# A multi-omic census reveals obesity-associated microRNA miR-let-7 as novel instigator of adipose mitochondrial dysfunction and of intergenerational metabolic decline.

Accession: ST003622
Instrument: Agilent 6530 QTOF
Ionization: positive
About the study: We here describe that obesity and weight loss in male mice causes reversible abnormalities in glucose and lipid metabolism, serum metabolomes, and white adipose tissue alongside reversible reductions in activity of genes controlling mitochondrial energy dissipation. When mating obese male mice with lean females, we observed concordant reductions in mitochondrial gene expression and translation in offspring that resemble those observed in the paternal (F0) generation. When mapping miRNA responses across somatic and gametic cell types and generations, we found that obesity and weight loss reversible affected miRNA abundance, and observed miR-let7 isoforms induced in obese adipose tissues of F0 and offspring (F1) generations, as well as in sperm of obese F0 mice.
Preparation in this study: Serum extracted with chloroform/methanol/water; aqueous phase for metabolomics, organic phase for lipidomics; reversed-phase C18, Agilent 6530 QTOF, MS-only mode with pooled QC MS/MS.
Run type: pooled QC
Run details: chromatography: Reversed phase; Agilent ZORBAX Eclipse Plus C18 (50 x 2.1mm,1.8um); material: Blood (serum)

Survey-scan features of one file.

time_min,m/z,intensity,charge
4.29,800.082,9.8e2,-
4.29,448.268,8.7e2,-
4.30,114.088,3.1e3,-
4.30,665.255,1.8e3,-
4.30,167.013,1.4e3,-
4.30,125.986,3.7e3,-
4.30,652.795,3.6e3,1
4.30,257.099,1.3e3,-
4.31,325.146,5.0e3,-
4.31,219.041,2.8e3,-
4.31,671.262,1.3e3,-
4.31,273.089,1.3e3,-
4.31,263.138,1.2e3,-
4.31,142.960,9.0e2,-
4.31,219.044,2.9e3,-
4.31,179.128,2.1e3,-
4.31,179.991,1.8e3,-
4.31,245.136,1.2e3,-
4.31,100.157,1.1e3,-
4.31,84.961,8.4e2,-
4.32,668.857,2.3e3,3
4.32,802.426,2.2e3,-
4.32,207.985,1.1e3,-
4.32,340.176,1.0e3,-
4.32,605.248,9.0e2,-
4.32,1003.527,8.9e2,-
4.32,669.022,2.9e3,-
4.32,802.824,2.1e3,-
4.32,97.969,2.0e3,-
4.32,136.052,1.8e3,-
4.32,239.148,1.1e3,-
4.32,710.581,1.0e3,-
4.32,172.958,9.6e2,-
4.32,476.262,9.0e2,-
4.32,146.980,8.5e2,-
4.32,139.965,8.3e2,-
4.33,453.234,4.7e3,1
4.33,182.985,4.6e3,-
4.33,802.625,2.7e3,-
4.33,243.121,1.9e3,-
4.33,217.103,1.8e3,-
4.33,517.293,1.5e3,-
4.33,803.033,1.4e3,-
4.33,1002.781,1.3e3,2
4.33,329.147,1.0e3,-
4.33,887.979,8.4e2,-
4.33,1003.037,1.2e3,-
4.33,668.688,1.1e3,-
4.33,149.986,1.1e3,-
4.33,527.235,9.8e2,-
4.33,663.264,9.0e2,-
4.33,171.063,8.5e2,-
4.34,261.097,5.2e3,-
4.34,102.128,1.3e3,-
4.34,159.968,1.0e3,-
4.34,765.377,4.2e3,1
4.34,245.185,4.2e3,-
4.34,358.148,2.5e3,2
4.34,184.984,1.4e3,-
4.34,110.013,1.2e3,-
4.34,669.524,9.1e2,-
4.34,113.964,9.0e2,-
4.35,344.680,4.6e3,-
4.35,259.115,1.9e3,-
4.35,125.060,1.5e3,-
4.35,237.133,1.4e3,-
4.35,218.174,1.3e3,-
4.35,709.281,1.3e3,-
4.35,194.138,1.2e3,-
4.35,68.994,1.2e3,-
4.36,377.177,5.6e3,-
4.36,114.066,3.9e3,-
4.36,401.276,2.6e3,-
4.36,101.078,1.9e3,-
4.36,276.178,1.3e3,-
4.36,188.068,1.7e3,-
4.36,312.141,1.4e3,-
4.36,744.392,1.3e3,-
4.36,146.983,9.2e2,-
4.37,860.434,5.1e3,1
4.37,391.157,3.7e3,1
4.37,386.204,3.4e3,-
4.37,430.721,2.1e3,-
4.37,207.066,1.9e3,-
4.37,567.117,1.7e3,-
4.37,421.165,1.3e3,-
4.37,744.146,1.3e3,-
4.37,423.752,1.2e3,2
4.37,145.047,1.2e3,-
4.37,232.118,1.1e3,-
4.37,61.037,8.7e2,-
4.37,226.144,3.7e3,-
4.37,453.211,3.3e3,-
4.37,284.169,3.2e3,-
4.37,76.040,3.1e3,-
4.37,134.061,2.8e3,-
4.37,309.030,2.1e3,-
4.37,278.143,2.0e3,-
4.37,581.282,1.6e3,2
4.37,345.990,1.2e3,-
4.37,156.042,1.2e3,-
4.38,385.761,3.3e3,-
4.38,257.099,2.3e3,-
4.38,308.963,2.0e3,-
4.38,421.171,1.3e3,-
4.38,292.991,1.2e3,-
4.38,775.043,1.1e3,3
4.38,743.900,8.4e2,-
4.38,184.986,8.6e2,-
4.39,114.127,4.5e3,-
4.39,476.273,1.2e3,-
4.39,105.034,2.4e3,-
4.39,77.039,1.5e3,-
4.39,238.108,1.2e3,-
4.39,263.088,9.9e2,-
4.39,183.099,9.8e2,-
4.39,100.157,9.7e2,-
4.39,362.239,9.4e2,-
4.40,732.376,3.4e3,1
4.40,737.332,2.1e3,-
4.40,194.142,1.9e3,-
4.40,267.044,1.8e3,-
4.40,358.680,1.4e3,-
4.40,242.062,1.1e3,-
4.40,345.150,8.8e2,-
4.41,479.688,2.8e3,-
4.41,343.139,2.7e3,-
4.41,380.165,1.7e3,-
4.41,536.607,1.6e3,-
4.41,276.096,1.4e3,-
4.41,226.016,1.4e3,-
4.41,958.367,1.1e3,-
4.41,535.605,4.6e3,3
4.41,127.112,4.4e3,-
4.41,473.197,4.4e3,-
4.41,813.895,2.9e3,2
4.41,253.120,2.3e3,-
4.41,175.034,1.9e3,-
4.41,572.722,1.3e3,-
4.41,310.128,9.0e2,-
4.41,784.071,8.3e2,3
4.42,467.190,3.7e3,-
4.42,429.234,3.5e3,-
4.42,267.180,3.4e3,-
4.42,263.081,1.2e3,-
4.42,263.172,1.2e3,-
4.42,291.076,1.1e3,-
4.42,768.367,9.5e2,-
4.42,213.111,1.5e3,-
4.42,172.957,1.2e3,-
4.42,195.118,9.2e2,-
4.42,155.106,8.3e2,-
4.43,319.173,5.0e3,1
4.43,512.579,1.8e3,3
4.43,59.052,1.8e3,-
4.43,261.982,1.4e3,-
4.43,205.101,1.2e3,-
4.43,91.505,1.0e3,-
4.43,459.280,2.6e3,-
4.43,723.366,1.2e3,3
4.44,421.204,2.9e3,-
4.44,380.190,2.8e3,-
4.44,776.404,1.8e3,1
4.44,497.233,1.7e3,-
4.44,402.225,1.3e3,-
4.44,670.389,1.3e3,-
4.44,402.175,2.0e3,-
4.44,333.156,1.3e3,-
4.44,465.199,9.6e2,-
4.45,117.091,3.7e3,-
4.45,328.197,2.5e3,-
4.45,302.194,1.3e3,-
4.45,781.356,9.6e2,-
4.46,210.170,5.5e3,1
4.46,497.138,4.1e3,-
4.46,140.068,3.3e3,-
4.46,275.105,2.9e3,-
4.46,430.231,2.6e3,1
4.46,231.099,2.0e3,-
4.46,435.181,1.9e3,-
4.46,519.115,1.3e3,-
4.46,175.133,1.1e3,-
4.46,116.071,1.0e3,-
4.46,516.296,9.2e2,-
4.46,430.226,2.4e3,1
4.46,277.098,1.7e3,-
4.46,147.077,1.0e3,-
4.46,498.134,9.5e2,1
4.47,405.173,5.0e3,-
4.47,298.128,3.0e3,-
4.47,204.123,1.3e3,-
4.47,188.075,1.3e3,-
4.47,383.191,8.6e2,-
4.47,115.076,1.8e3,-
4.47,102.128,1.3e3,-
4.47,100.158,1.0e3,-
4.48,757.389,3.5e3,-
4.48,517.220,2.0e3,-
4.48,757.107,1.7e3,-
4.48,171.098,1.7e3,-
